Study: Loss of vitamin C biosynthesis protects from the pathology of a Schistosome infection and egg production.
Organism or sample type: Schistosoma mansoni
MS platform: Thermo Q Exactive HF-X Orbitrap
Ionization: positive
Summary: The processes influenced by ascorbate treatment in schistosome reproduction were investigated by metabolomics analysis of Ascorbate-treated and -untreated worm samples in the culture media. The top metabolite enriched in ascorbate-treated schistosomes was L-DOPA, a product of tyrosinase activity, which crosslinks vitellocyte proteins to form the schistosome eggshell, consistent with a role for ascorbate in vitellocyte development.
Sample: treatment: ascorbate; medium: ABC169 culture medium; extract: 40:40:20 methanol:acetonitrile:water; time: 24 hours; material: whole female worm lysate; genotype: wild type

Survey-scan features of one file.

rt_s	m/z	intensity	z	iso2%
547	783.570	8.0e4	-	-
547	72.081	7.5e4	-	-
547	397.144	7.4e4	-	-
547	510.026	7.2e4	-	-
547	121.064	6.8e4	-	-
547	248.053	6.8e4	-	-
547	133.031	6.3e4	-	-
547	589.950	6.3e4	-	-
547	153.065	5.9e4	-	-
547	132.121	4.8e4	-	-
547	85.076	4.4e4	-	-
548	450.017	2.2e6	1	-
548	465.991	6.8e5	1	9
548	214.090	5.5e5	1	-
548	98.984	4.6e5	-	-
548	291.129	4.6e5	-	-
548	349.053	4.5e5	-	-
548	639.122	4.0e5	-	-
548	192.032	3.1e5	-	-
548	278.063	1.9e5	-	-
548	963.164	1.4e5	-	-
548	204.994	1.0e5	-	-
548	140.010	9.3e4	-	-
548	319.160	9.1e4	-	-
548	645.956	6.5e4	-	-
548	488.002	5.8e4	-	-
548	77.811	4.3e4	-	-
550	136.061	2.0e6	1	3
550	855.064	8.4e5	1	-
550	137.045	4.3e5	-	-
550	491.031	3.8e5	1	-
550	212.090	2.5e5	-	-
550	107.007	1.4e5	-	-
550	194.084	1.4e5	-	-
550	776.082	1.0e5	-	-
550	369.121	1.0e5	-	-
550	547.981	9.3e4	-	-
550	567.969	7.0e4	-	-
550	107.009	7.0e4	-	-
550	188.091	6.9e4	-	-
